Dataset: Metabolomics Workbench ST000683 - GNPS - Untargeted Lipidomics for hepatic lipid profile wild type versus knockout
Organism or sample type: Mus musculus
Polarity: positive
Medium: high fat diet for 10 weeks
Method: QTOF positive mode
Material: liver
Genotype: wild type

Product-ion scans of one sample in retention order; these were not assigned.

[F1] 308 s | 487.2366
STRONG (>20%): 487.238; 417.160 | MEDIUM (5-20%): 470.385; 452.395; 452.375; 445.383; 361.097; 340.305; 228.999; 147.017 | WEAK (<5%): 305.039; 210.995

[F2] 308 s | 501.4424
STRONG (>20%): 501.436; 59.062 | MEDIUM (5-20%): 483.358; 441.355; 441.282; 416.929; 301.140; 111.091 | WEAK (<5%): 484.441; 484.371; 484.332; 443.351; 161.098

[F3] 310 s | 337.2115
STRONG (>20%): 337.213; 59.063 | WEAK (<5%): 279.093

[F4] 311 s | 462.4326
STRONG (>20%): 462.428; 444.384; 427.391; 155.069 | MEDIUM (5-20%): 445.369; 445.125; 420.372; 420.353; 409.387; 402.339; 345.312; 341.013; 229.189; 191.181; 189.166; 156.074; 138.093; 137.135; 123.119; 109.102 | WEAK (<5%): 277.124; 149.131

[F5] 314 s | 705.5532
STRONG (>20%): 705.554; 184.072 | MEDIUM (5-20%): 219.178 | WEAK (<5%): 688.408; 687.532; 632.353; 632.318; 163.110; 124.999

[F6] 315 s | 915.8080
STRONG (>20%): 915.810; 855.496 | MEDIUM (5-20%): 856.509; 621.303 | WEAK (<5%): 856.471; 638.339; 423.213; 367.200; 367.185; 59.062

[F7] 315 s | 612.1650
STRONG (>20%): 612.165; 595.137; 577.523; 355.072; 297.082; 281.051; 223.059 | MEDIUM (5-20%): 595.489; 595.450; 505.098; 499.100; 373.067; 371.091; 339.215; 207.030 | WEAK (<5%): 595.419; 595.336; 355.096; 338.213

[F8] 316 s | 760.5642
STRONG (>20%): 760.571; 619.467; 549.489 | MEDIUM (5-20%): 575.502; 313.273; 311.259; 184.072 | WEAK (<5%): 702.581; 702.557; 567.496; 285.246

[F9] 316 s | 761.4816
STRONG (>20%): 744.467; 688.396; 632.333; 620.481; 576.502; 550.489; 219.172; 184.073 | MEDIUM (5-20%): 703.570; 619.457; 568.504; 549.486; 339.292; 314.274; 313.275; 312.265; 311.257; 185.079 | WEAK (<5%): 602.516; 575.505; 526.286; 179.107

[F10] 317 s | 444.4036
STRONG (>20%): 444.398; 427.376; 185.116 | MEDIUM (5-20%): 315.253; 297.238; 139.111 | WEAK (<5%): 121.102

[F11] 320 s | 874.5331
STRONG (>20%): 874.542; 601.520; 575.501 | MEDIUM (5-20%): 815.460; 691.469; 577.518 | WEAK (<5%): 857.784; 857.747; 857.544; 649.530; 603.535

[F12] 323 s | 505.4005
STRONG (>20%): 505.407; 59.061 | MEDIUM (5-20%): 445.370 | WEAK (<5%): 487.392; 470.387; 447.374; 429.346; 403.353; 167.064
